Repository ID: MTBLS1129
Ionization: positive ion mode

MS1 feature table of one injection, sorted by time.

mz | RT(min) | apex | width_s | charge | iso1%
604.386 | 3.61 | 5.5e3 | 2 | - | -
895.147 | 3.61 | 5.2e3 | 2 | - | -
894.402 | 3.61 | 3.3e3 | 2 | - | -
895.405 | 3.61 | 3.2e3 | 2 | - | -
607.299 | 3.61 | 2.9e3 | 2 | 2 | 105
894.652 | 3.61 | 6.9e3 | 2 | 2 | 56
894.898 | 3.61 | 6.1e3 | 2 | - | -
217.104 | 3.62 | 6.2e3 | 3 | - | -
234.081 | 3.62 | 1.6e4 | 3 | - | -
149.058 | 3.62 | 1.4e4 | 3 | 1 | 12
199.128 | 3.62 | 7.6e3 | 2 | - | -
295.047 | 3.62 | 4.5e3 | 3 | - | -
656.313 | 3.63 | 1.4e4 | 2 | - | -
525.254 | 3.63 | 1.4e4 | 2 | - | -
524.853 | 3.63 | 1.1e4 | 3 | - | -
525.452 | 3.63 | 7.7e3 | 3 | - | -
874.076 | 3.63 | 6.4e3 | 3 | 3 | 144
665.547 | 3.63 | 4.4e3 | 2 | - | -
652.067 | 3.63 | 4.1e3 | 2 | 2 | 57
665.301 | 3.63 | 3.9e3 | 2 | 2 | 95
881.737 | 3.63 | 3.0e3 | 2 | 3 | 97
887.062 | 3.63 | 2.9e3 | 2 | 3 | 94
525.052 | 3.63 | 1.5e4 | 2 | - | -
312.152 | 3.63 | 5.4e3 | 3 | - | -
868.753 | 3.63 | 4.0e3 | 2 | 3 | 131
656.809 | 3.63 | 3.8e3 | 3 | - | -
652.319 | 3.63 | 3.8e3 | 2 | - | -
517.464 | 3.63 | 3.7e3 | 2 | - | -
532.642 | 3.63 | 3.5e3 | 2 | - | -
241.976 | 3.63 | 2.9e3 | 3 | - | -
517.662 | 3.63 | 2.7e3 | 2 | - | -
648.413 | 3.64 | 3.1e3 | 2 | - | -
282.903 | 3.64 | 4.1e3 | 7 | - | -
255.013 | 3.64 | 3.3e3 | 2 | - | -
334.237 | 3.65 | 1.4e4 | 2 | 1 | 23
237.002 | 3.65 | 5.5e3 | 3 | - | -
236.999 | 3.65 | 5.7e3 | 15 | - | -
709.352 | 3.67 | 1.3e4 | 3 | 3 | 109
542.005 | 3.67 | 3.2e3 | 3 | - | -
541.753 | 3.67 | 3.0e3 | 3 | 2 | 75
532.518 | 3.68 | 1.1e4 | 3 | 2 | 33
532.267 | 3.68 | 1.0e4 | 3 | 2 | 75
704.028 | 3.68 | 6.8e3 | 3 | 3 | 119
704.692 | 3.68 | 5.5e3 | 3 | - | -
705.027 | 3.68 | 3.3e3 | 3 | - | -
884.683 | 3.68 | 7.4e3 | 2 | - | -
737.241 | 3.68 | 6.7e3 | 2 | 3 | 99
884.882 | 3.68 | 6.4e3 | 3 | - | -
737.739 | 3.68 | 4.9e3 | 2 | - | -
90.526 | 3.68 | 4.5e3 | 124 | - | -
282.907 | 3.68 | 4.1e3 | 6 | - | -
718.679 | 3.68 | 3.3e3 | 3 | 3 | 145
884.280 | 3.68 | 3.0e3 | 2 | - | -
255.945 | 3.69 | 1.4e4 | 6 | - | -
737.410 | 3.69 | 7.5e3 | 2 | - | -
134.116 | 3.69 | 6.3e3 | 312 | - | -
884.488 | 3.69 | 4.8e3 | 3 | 1 | 30
885.085 | 3.69 | 4.0e3 | 3 | - | -
885.274 | 3.69 | 2.9e3 | 3 | - | -
302.927 | 3.69 | 2.8e3 | 28 | - | -
279.092 | 3.69 | 8.2e3 | 11 | - | -
273.955 | 3.69 | 4.9e3 | 3 | - | -
645.366 | 3.69 | 3.7e3 | 3 | - | -
218.151 | 3.70 | 7.1e3 | 5 | - | -
279.089 | 3.71 | 7.3e3 | 3 | - | -
344.875 | 3.71 | 3.0e3 | 14 | - | -
218.974 | 3.72 | 4.5e3 | 2 | - | -
274.968 | 3.72 | 2.7e3 | 3 | - | -
218.148 | 3.73 | 7.8e3 | 15 | - | -
282.903 | 3.74 | 3.9e3 | 4 | - | -
241.979 | 3.75 | 3.1e3 | 5 | - | -
326.084 | 3.75 | 6.7e3 | 2 | - | -
129.978 | 3.76 | 5.0e3 | 235 | - | -
318.205 | 3.76 | 6.1e3 | 2 | - | -
278.027 | 3.76 | 3.3e3 | 4 | - | -
123.040 | 3.77 | 1.5e4 | 272 | - | -
282.098 | 3.77 | 5.4e3 | 2 | - | -
257.979 | 3.77 | 4.6e3 | 4 | - | -
914.306 | 3.77 | 4.0e3 | 3 | - | -
762.245 | 3.77 | 2.8e3 | 2 | 3 | 76
761.915 | 3.78 | 5.1e3 | 2 | - | -
762.085 | 3.78 | 4.5e3 | 3 | 2 | 47
913.894 | 3.78 | 3.6e3 | 3 | - | -
914.488 | 3.78 | 2.9e3 | 2 | - | -
914.092 | 3.78 | 4.6e3 | 3 | - | -
385.145 | 3.79 | 9.3e3 | 2 | 1 | 15
257.975 | 3.79 | 4.7e3 | 9 | - | -
401.112 | 3.79 | 2.9e3 | 2 | - | -
819.057 | 3.80 | 3.0e3 | 3 | - | -
819.068 | 3.80 | 3.7e3 | 2 | - | -
750.719 | 3.80 | 3.4e3 | 3 | 3 | 123
400.270 | 3.80 | 2.9e3 | 10 | - | -
440.260 | 3.81 | 3.4e3 | 6 | - | -
378.264 | 3.81 | 2.7e3 | 2 | - | -
204.174 | 3.82 | 5.5e3 | 2 | - | -
255.942 | 3.83 | 1.4e4 | 11 | - | -
218.151 | 3.83 | 7.2e3 | 3 | 1 | 17
56.966 | 3.83 | 3.9e3 | 238 | - | -
249.918 | 3.83 | 3.0e3 | 14 | - | -
315.175 | 3.83 | 4.7e3 | 4 | - | -
